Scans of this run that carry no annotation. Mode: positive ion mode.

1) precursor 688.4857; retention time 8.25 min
strong (>30%): 117.090 389.249 447.292 505.333 563.379 685.472
medium (5-30%): 99.082 157.103 175.127 176.128 189.116 197.106 215.162 233.165 267.121 371.243 506.325 549.484 621.405 679.431 679.453 686.456

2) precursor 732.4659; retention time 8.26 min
strong (>30%): 306.168 732.465
medium (5-30%): 260.163 288.156 307.175 324.177 448.203 500.310 560.321 612.431 620.334 672.436 673.437
weak (<5%): 131.079 163.171 243.158 244.176 280.172 391.215 579.098 598.339 621.376

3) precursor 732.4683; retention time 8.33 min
strong (>30%): 552.496 732.467
medium (5-30%): 242.149 261.166 262.249 280.262 288.163 306.166 366.191 561.320 612.416 672.445 673.451 728.991 730.441
weak (<5%): 150.078 299.276 461.347 534.490 560.327 570.507 729.517

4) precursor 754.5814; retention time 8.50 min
strong (>30%): 184.071 274.252 413.262
medium (5-30%): 95.083 131.083 149.108 159.118 185.061 220.101 257.221 262.247 274.064 277.268 292.267 293.207 447.297 490.449 556.502 559.496 579.331 637.386 752.462

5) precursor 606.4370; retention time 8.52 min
strong (>30%): 190.120 217.122 235.131 258.147 276.157 322.165 336.175 606.432
medium (5-30%): 148.104 230.148 259.156 261.124 262.151 277.159 294.168 295.147 364.178 382.190 434.286 494.311 496.289 521.235

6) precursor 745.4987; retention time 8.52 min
strong (>30%): 295.163 491.351 663.493 685.464 686.484 745.504
medium (5-30%): 115.074 190.083 232.138 257.179 283.115 296.166 308.292 344.185 345.959 373.133 379.213 553.375 625.458 664.507 684.430 687.498

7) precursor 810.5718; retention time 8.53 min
strong (>30%): 666.414 667.416
medium (5-30%): 486.350 640.404 668.422 778.530 792.556
weak (<5%): 313.140 384.156

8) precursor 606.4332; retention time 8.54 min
strong (>30%): 217.120 235.131 258.144 276.157 322.161 336.179 434.283 606.436
medium (5-30%): 177.087 189.126 190.121 218.119 234.147 259.151 277.157 294.165 304.148 323.165 337.184 364.169 382.180 494.304

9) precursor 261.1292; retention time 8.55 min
strong (>30%): 261.128
medium (5-30%): 203.042 222.114

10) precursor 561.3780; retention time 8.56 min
strong (>30%): 237.116 561.376
medium (5-30%): 95.082 151.141 162.036 173.068 196.061 209.091 209.119 235.126 238.106 337.108 362.225 387.246 389.216 391.229 414.331 416.312 449.253 518.350 559.364 559.399

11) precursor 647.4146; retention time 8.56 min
strong (>30%): 235.132 587.401 645.499 647.411
medium (5-30%): 95.090 149.128 187.106 219.815 235.063 256.071 259.089 263.133 281.140 299.151 341.107 368.227 477.275 488.292 507.432 536.285 538.330 608.401

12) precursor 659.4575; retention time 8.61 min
strong (>30%): 659.460
medium (5-30%): 123.085 129.078 195.103 234.110 239.092 270.147 313.187 333.150 334.127 353.198 354.219 375.193 377.206 381.268 417.275 465.338 466.328 547.337 599.445 600.436 657.447

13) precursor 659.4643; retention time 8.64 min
strong (>30%): 223.146 239.089 465.333 599.435 659.456
medium (5-30%): 115.076 221.082 257.108 263.076 281.119 307.201 331.191 353.201 359.276 381.285 443.316 494.326 577.459 578.456 600.442 601.464 657.450

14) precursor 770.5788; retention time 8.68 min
strong (>30%): 184.069 282.280 290.245 291.239 300.291 308.261 334.163 572.502 590.522 628.420
medium (5-30%): 242.141 278.244 279.247 288.173 319.193 352.193 392.337 574.563 575.492 592.523 714.487 752.547

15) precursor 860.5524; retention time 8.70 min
strong (>30%): 860.550
medium (5-30%): 173.075 184.886 245.146 325.184 332.163 332.188 340.126 342.177 365.268 490.310 538.245 557.283 568.745 648.895 692.474 694.484 749.435 774.488 798.525 800.532 858.513

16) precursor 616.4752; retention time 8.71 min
strong (>30%): 213.070 214.077 231.080 314.295 345.180 446.352 540.005 616.482
medium (5-30%): 134.098 148.117 163.067 177.074 201.088 248.927 251.148 274.921 311.944 345.210 359.227 477.998 559.367 562.434

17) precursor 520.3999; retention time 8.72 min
strong (>30%): 149.098 191.109 250.142
medium (5-30%): 163.114 190.124 191.075 208.066 208.132 209.118 232.134 250.038 250.093 250.229 251.087 251.147 278.097 278.134 296.089 296.150 296.225 408.197 520.395

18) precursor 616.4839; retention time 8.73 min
strong (>30%): 177.082 213.072 345.223 539.995 558.019 616.478
medium (5-30%): 131.959 150.136 196.067 211.043 214.103 221.185 245.138 300.271 325.179 348.030 392.360 478.160 592.287 600.413 613.460 613.554

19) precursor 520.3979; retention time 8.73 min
strong (>30%): 250.141 520.399
medium (5-30%): 149.094 190.120 191.104 209.114 232.130 251.143 278.138 296.147 408.273
weak (<5%): 188.105 192.107 279.140 297.150

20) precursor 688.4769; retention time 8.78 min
strong (>30%): 688.478
medium (5-30%): 244.130 249.109 251.092 262.145 290.134 308.151 404.208 516.328 576.355 628.453 629.460 686.451 686.491
weak (<5%): 215.120 234.146 250.108 252.086 309.150 517.331 519.313 577.352

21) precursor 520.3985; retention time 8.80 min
strong (>30%): 250.141
medium (5-30%): 133.101 149.096 177.088 190.125 191.110 209.159 219.097 232.130 233.101 237.109 251.149 260.129 261.133 278.102 278.137 279.150 296.147 331.171 408.270 409.286 520.394

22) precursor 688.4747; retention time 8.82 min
strong (>30%): 688.475
medium (5-30%): 308.148 516.326 517.340 576.353 577.357 628.453 629.462 686.463
weak (<5%): 97.087 150.087 216.105 244.122 251.092 262.133 290.135 305.167 400.234 498.331 574.334 626.428 627.445

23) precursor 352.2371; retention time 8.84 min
strong (>30%): 282.158 352.234
medium (5-30%): 110.102 147.122 148.117 172.082 184.084 202.115 212.093 218.186 253.121 283.131 283.164 284.300 285.160 292.129

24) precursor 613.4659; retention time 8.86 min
strong (>30%): 149.059 179.038 195.067 221.046 223.060 239.056 241.070
medium (5-30%): 127.029 150.072 151.076 169.048 169.086 177.055 179.074 193.046 197.078 207.106 213.073 238.076 358.196 424.380 611.419

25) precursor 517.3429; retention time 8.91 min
strong (>30%): 251.041 307.107 363.168 364.175
medium (5-30%): 115.070 163.112 183.058 190.133 191.175 233.188 252.063 253.047 292.078 308.113 309.118 318.302 365.158 389.253 419.230 420.238 515.354 515.416

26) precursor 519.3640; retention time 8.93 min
strong (>30%): 307.104 407.237 519.366
medium (5-30%): 113.093 133.093 183.109 191.115 208.130 209.114 243.113 250.139 251.042 253.031 253.190 291.191 303.233 309.113 309.331 329.121 363.180 409.249 419.231

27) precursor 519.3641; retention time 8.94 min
strong (>30%): 519.367
medium (5-30%): 146.906 163.096 175.074 189.121 201.076 205.113 211.096 221.224 249.107 250.144 251.018 307.107 320.324 407.234 408.240 409.350 429.333 431.402 442.372 500.426
weak (<5%): 148.111

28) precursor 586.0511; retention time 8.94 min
strong (>30%): 558.015
medium (5-30%): 137.132 138.905 143.066 155.062 177.092 205.997 219.120 256.267 283.272 316.934 393.967 411.981 446.056 455.322 455.980 478.964 502.510 507.344 559.009 559.043 584.431

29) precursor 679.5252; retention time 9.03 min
strong (>30%): 279.129 335.199 381.285 391.259 392.251 392.287 409.266 483.330 521.393
medium (5-30%): 95.082 248.118 267.012 313.194 320.177 353.225 372.217 421.291 465.345 484.356 522.408 543.437 595.471

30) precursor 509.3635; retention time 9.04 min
strong (>30%): 509.358
medium (5-30%): 95.092 113.058 137.050 149.059 156.981 195.066 276.227 283.792 316.302 340.177 352.189 390.355 395.285 396.843 397.228 398.237 399.249 404.817 420.351 429.371 462.366

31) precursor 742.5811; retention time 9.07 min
strong (>30%): 276.266 277.268 281.049 299.058 359.027
medium (5-30%): 149.040 167.052 221.086 225.042 239.095 259.244 286.271 326.965 341.016 342.017 344.977 355.068 356.068 360.031 415.033 503.097 562.525

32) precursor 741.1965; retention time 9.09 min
strong (>30%): 147.062 149.043 167.055 239.096 281.051 299.058 300.061 326.964 341.014 342.020 343.014 355.068 359.026 415.039
medium (5-30%): 165.074 221.081 225.040 276.263 282.052 285.005 416.045 544.508

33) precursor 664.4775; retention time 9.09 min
strong (>30%): 552.350 664.477
medium (5-30%): 100.034 124.081 163.089 201.170 216.132 232.138 260.129 276.194 278.145 290.207 291.164 334.197 336.225 380.202 440.220 441.236 492.335 525.273 553.373 622.022

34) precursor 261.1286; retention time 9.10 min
strong (>30%): 123.075 161.095 173.095 184.087 218.100
medium (5-30%): 147.072

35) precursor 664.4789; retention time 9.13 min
strong (>30%): 552.351 664.479
medium (5-30%): 216.133 232.134 234.150 260.126 262.149 278.134 280.158 316.193 324.148 380.204 390.265 436.267 440.227 446.321 492.322 550.370 553.357 554.363 622.039 662.501

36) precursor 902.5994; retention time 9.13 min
strong (>30%): 902.599
medium (5-30%): 183.095 217.100 279.240 283.133 344.202 349.131 370.157 503.256 521.258 565.244 625.265 626.299 668.466 734.504 783.539 842.595 843.587 885.559 898.592 899.646 900.581

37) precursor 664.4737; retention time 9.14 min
strong (>30%): 260.131 552.354 662.491 664.481
medium (5-30%): 215.143 278.138 288.130 290.218 306.138 336.227 362.197 380.196 396.229 436.258 438.246 490.334 492.333 548.420 550.368 553.350 554.356 604.455

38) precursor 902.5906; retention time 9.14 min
strong (>30%): 902.579
medium (5-30%): 163.143 248.113 248.174 266.134 351.121 487.252 503.239 539.242 565.227 593.199 620.310 625.238 626.262 786.478 790.452 841.500 843.579 885.553 885.694 900.529 900.613

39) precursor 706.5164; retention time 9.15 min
strong (>30%): 482.278 594.393 704.507
medium (5-30%): 162.041 222.060 262.145 265.188 306.074 324.147 418.242 428.226 446.244 482.255 483.318 524.466 576.406 594.314 595.332 595.403 646.471 704.444 704.629

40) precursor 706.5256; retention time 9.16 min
strong (>30%): 177.089 482.282 594.420 595.400 706.533
medium (5-30%): 151.116 177.056 306.142 306.165 308.066 308.181 324.148 334.121 334.183 352.147 392.310 400.263 436.259 482.330 548.384 594.306 594.339

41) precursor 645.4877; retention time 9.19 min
strong (>30%): 177.088 193.121 265.184 309.210
medium (5-30%): 177.033 178.092 191.138 235.169 249.160 265.143 309.179 310.180 337.227 338.233 378.225 378.247 397.308 425.323 469.360 490.358 559.376 643.498

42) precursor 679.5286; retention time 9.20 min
strong (>30%): 279.127 335.188 336.201 353.202 391.251 465.331 521.383
medium (5-30%): 163.109 165.117 233.121 265.171 297.139 338.238 353.062 381.260 422.235 466.346 483.337 493.391 595.466 677.426 679.523

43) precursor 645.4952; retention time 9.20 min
strong (>30%): 177.086
medium (5-30%): 193.118 265.177 286.137 309.203 337.228 378.224 397.304 469.340
weak (<5%): 190.122 207.136 226.139 332.216 338.247 407.281 425.325

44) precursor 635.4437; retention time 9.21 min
strong (>30%): 635.443
medium (5-30%): 523.322 633.422
weak (<5%): 125.097 131.035 145.101 151.043 161.058 163.072 197.126 205.124 277.214 305.288 329.110 350.239 365.170 388.390 393.188 411.184 521.293 522.306 555.318

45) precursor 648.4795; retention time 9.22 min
strong (>30%): 177.085 190.119 193.117 245.114 286.140 304.152 309.198 337.229 378.223 379.228 406.220
medium (5-30%): 178.080 188.098 191.123 194.119 265.173 322.160 332.220 338.224 350.154 360.206 518.341

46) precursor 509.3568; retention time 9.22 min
strong (>30%): 397.219 398.232
medium (5-30%): 171.074 202.019 244.094 253.255 287.793 324.013 369.796 403.254 448.342 455.801 466.379 469.337 485.304 507.308

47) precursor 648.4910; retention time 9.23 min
strong (>30%): 177.089 190.120 226.120 245.114 286.141 304.149 350.154 360.211 378.224 379.225 406.215
medium (5-30%): 188.102 191.118 268.129 286.196 287.147 309.212 322.161 332.221 378.179 490.337 518.348

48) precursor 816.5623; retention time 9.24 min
strong (>30%): 814.537 816.563
medium (5-30%): 109.067 149.089 242.153 267.183 293.165 325.120 362.158 364.130 366.202 391.281 517.355 519.351 533.342 577.248 619.451 645.422 754.530 756.532 813.571 815.041

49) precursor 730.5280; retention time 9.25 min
strong (>30%): 730.518
medium (5-30%): 157.109 195.099 210.074 211.057 233.145 239.089 340.209 442.275 443.277 452.321 506.264 562.473 616.389 617.375 617.408 618.355 618.404 619.372 619.411 674.450 728.493

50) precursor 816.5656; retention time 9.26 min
strong (>30%): 293.168 756.542 814.540 816.554
medium (5-30%): 180.133 237.103 316.156 320.156 320.266 324.123 338.163 338.232 364.181 366.203 381.162 391.282 398.138 430.237 477.322 561.339 706.502 815.042

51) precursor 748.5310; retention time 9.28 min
strong (>30%): 688.507 748.528
medium (5-30%): 109.101 173.126 193.052 211.124 228.090 232.994 278.143 286.150 316.112 335.160 340.211 430.029 506.338 568.537 576.388 577.383 631.476 636.402 689.497
weak (<5%): 150.071

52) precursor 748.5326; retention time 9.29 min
strong (>30%): 688.517 748.526
medium (5-30%): 118.121 260.158 263.169 268.217 276.238 289.182 294.208 332.141 334.159 447.335 471.363 563.439 578.480 592.410 636.400 636.478 662.453 666.527 688.403 689.508

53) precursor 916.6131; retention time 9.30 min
strong (>30%): 916.601
medium (5-30%): 332.165 360.179 378.168 379.225 393.191 552.238 624.398 778.594 804.465 854.564 855.615 856.581 857.612
weak (<5%): 124.085 259.124 294.163 335.143 434.217 574.392 601.296 914.568

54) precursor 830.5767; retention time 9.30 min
strong (>30%): 111.049 256.078 277.112 295.175 322.210 334.128 336.183 378.194 391.293 434.222 718.411 770.387 770.490 770.591 771.482 827.640 828.573 828.656
medium (5-30%): 289.120 330.302 333.168 658.318

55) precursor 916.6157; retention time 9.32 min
strong (>30%): 916.625
medium (5-30%): 150.131 173.088 193.122 304.127 321.140 332.188 360.192 367.172 379.212 434.242 521.392 584.464 647.533 749.352 855.571 855.615 856.450 856.629 857.579 914.601
weak (<5%): 749.533

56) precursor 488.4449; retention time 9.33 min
strong (>30%): 121.063
medium (5-30%): 122.064 138.092 139.088
weak (<5%): 103.057

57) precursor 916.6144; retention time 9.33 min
strong (>30%): 132.089 255.176 310.140 317.173 329.169 333.192 347.916 378.189 415.214 459.271 580.961 650.487 741.504 744.490 856.616 912.735 914.635
medium (5-30%): 332.196 360.202 377.181 747.527 913.615

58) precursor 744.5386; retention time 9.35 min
strong (>30%): 744.546
medium (5-30%): 95.079 135.076 137.133 160.088 193.121 234.159 237.174 242.153 284.124 291.206 304.049 311.273 333.204 420.832 465.302 630.410 633.410 664.501 684.527 701.529 742.503

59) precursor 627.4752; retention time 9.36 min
strong (>30%): 213.073
medium (5-30%): 121.061 123.082 139.071 151.038 167.067 169.086 179.073 185.064 185.086 193.043 195.068 211.067 213.127 214.075 235.043 253.072 542.000 624.004 624.056 625.012 625.049

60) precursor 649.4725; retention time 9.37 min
strong (>30%): 195.065 213.075 286.145 294.133 304.150 406.226 537.323 537.351 647.453
medium (5-30%): 211.059 262.159 294.099 363.108 365.196 423.187 425.215 447.320 462.267 477.308 535.317 589.421 590.447

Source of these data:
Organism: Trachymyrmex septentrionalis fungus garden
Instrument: maXis
Study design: Fungus garden extracts from Trachymyrmex septentrionalis ant colonies were profiled by LC-MS/MS to test an ion identity networking workflow. The design is observational across colonies, with methanol blanks and a standard mix.
Preparation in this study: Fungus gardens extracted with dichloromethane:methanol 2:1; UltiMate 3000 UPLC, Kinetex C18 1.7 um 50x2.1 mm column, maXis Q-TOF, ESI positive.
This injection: method: reverse phase C18, ESI positive, maXis Q-TOF; latitude and longitude as deposited: 30.44 N, 84.50 W; material: fungus garden; extract: dichloromethane-methanol 2:1
Study: IIN - Fungus-growing T. septentrionalis Gardens Extracts LC-MS/MS
